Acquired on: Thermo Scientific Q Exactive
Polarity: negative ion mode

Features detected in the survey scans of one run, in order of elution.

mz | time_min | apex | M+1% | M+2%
478.912 | 17.02 | 6.0e4 | - | -
224.978 | 17.02 | 5.2e4 | - | -
144.975 | 17.03 | 4.0e5 | - | -
99.037 | 17.03 | 2.5e5 | - | -
490.915 | 17.03 | 2.4e5 | - | -
181.086 | 17.03 | 2.2e5 | - | -
158.939 | 17.03 | 1.9e5 | - | -
564.931 | 17.03 | 1.6e5 | - | -
354.925 | 17.03 | 1.4e5 | - | -
416.899 | 17.03 | 1.3e5 | - | -
428.960 | 17.03 | 1.2e5 | - | -
306.919 | 17.03 | 1.2e5 | - | -
178.963 | 17.03 | 6.9e4 | - | -
262.929 | 17.03 | 6.3e4 | - | -
177.987 | 17.03 | 6.3e4 | - | -
346.974 | 17.03 | 6.1e4 | - | -
99.926 | 17.03 | 5.9e4 | - | -
180.977 | 17.03 | 5.3e4 | - | -
467.949 | 17.03 | 5.1e4 | - | -
268.924 | 17.04 | 2.2e5 | - | -
194.906 | 17.04 | 1.9e5 | - | -
462.938 | 17.04 | 1.9e5 | - | -
556.887 | 17.04 | 1.5e5 | - | -
482.871 | 17.04 | 9.1e4 | - | -
150.002 | 17.04 | 8.2e4 | - | -
526.918 | 17.04 | 7.9e4 | - | -
138.971 | 17.04 | 7.4e4 | - | -
283.023 | 17.04 | 7.1e4 | - | -
580.848 | 17.04 | 6.6e4 | - | -
240.992 | 17.05 | 2.3e5 | - | -
362.988 | 17.05 | 2.0e5 | - | -
427.965 | 17.05 | 1.7e5 | - | -
548.899 | 17.05 | 1.5e5 | - | -
130.061 | 17.05 | 1.3e5 | - | -
177.983 | 17.05 | 9.4e4 | - | -
182.989 | 17.05 | 8.6e4 | - | -
540.969 | 17.05 | 7.8e4 | - | -
213.086 | 17.05 | 7.2e4 | - | -
432.873 | 17.05 | 7.2e4 | - | -
236.953 | 17.05 | 5.6e4 | - | -
244.963 | 17.06 | 3.8e5 | - | -
376.907 | 17.06 | 3.8e5 | - | -
101.981 | 17.06 | 3.7e5 | - | -
474.884 | 17.06 | 1.6e5 | - | -
280.985 | 17.06 | 1.5e5 | - | -
198.966 | 17.06 | 1.2e5 | - | -
500.978 | 17.06 | 1.2e5 | - | -
428.941 | 17.06 | 1.1e5 | - | -
534.905 | 17.06 | 8.3e4 | - | -
198.075 | 17.06 | 7.7e4 | - | -
242.965 | 17.06 | 7.3e4 | - | -
662.851 | 17.06 | 6.4e4 | - | -
524.939 | 17.07 | 3.0e5 | - | -
654.922 | 17.07 | 2.1e5 | - | -
435.952 | 17.07 | 1.9e5 | - | -
630.903 | 17.07 | 1.8e5 | - | -
638.890 | 17.07 | 1.6e5 | - | -
498.903 | 17.07 | 1.4e5 | - | -
164.978 | 17.07 | 8.9e4 | - | -
484.920 | 17.07 | 7.6e4 | - | -
451.926 | 17.07 | 6.5e4 | - | -
361.993 | 17.08 | 2.1e5 | - | -
140.992 | 17.08 | 2.0e5 | - | -
572.919 | 17.08 | 1.8e5 | - | -
232.925 | 17.08 | 1.4e5 | - | -
174.955 | 17.08 | 1.1e5 | - | -
140.799 | 17.08 | 9.8e4 | - | -
141.235 | 17.08 | 9.1e4 | - | -
354.962 | 17.08 | 8.8e4 | - | -
436.964 | 17.08 | 7.2e4 | - | -
386.949 | 17.08 | 6.2e4 | - | -
458.910 | 17.09 | 2.9e5 | - | -
232.966 | 17.09 | 2.6e5 | - | -
436.928 | 17.09 | 2.3e5 | - | -
232.979 | 17.09 | 2.1e5 | - | -
142.074 | 17.09 | 2.0e5 | - | -
756.954 | 17.09 | 1.5e5 | - | -
510.944 | 17.09 | 1.4e5 | - | -
496.949 | 17.09 | 1.1e5 | - | -
272.958 | 17.09 | 1.1e5 | - | -
263.147 | 17.09 | 9.5e4 | - | -
604.867 | 17.09 | 8.8e4 | - | -
235.954 | 17.09 | 7.4e4 | - | -
525.999 | 17.09 | 7.3e4 | - | -
223.125 | 17.10 | 3.8e5 | - | -
304.940 | 17.10 | 3.5e5 | - | -
314.969 | 17.10 | 2.2e5 | - | -
305.191 | 17.10 | 1.9e5 | - | -
330.964 | 17.10 | 1.8e5 | - | -
487.931 | 17.10 | 1.8e5 | - | -
591.972 | 17.10 | 1.6e5 | - | -
248.961 | 17.10 | 1.5e5 | - | -
404.998 | 17.10 | 1.4e5 | - | -
388.923 | 17.10 | 1.2e5 | - | -
483.937 | 17.10 | 1.1e5 | - | -
280.969 | 17.10 | 1.1e5 | - | -
173.957 | 17.10 | 1.1e5 | - | -
486.983 | 17.10 | 1.0e5 | - | -
536.919 | 17.10 | 1.0e5 | - | -
206.975 | 17.10 | 1.0e5 | - | -
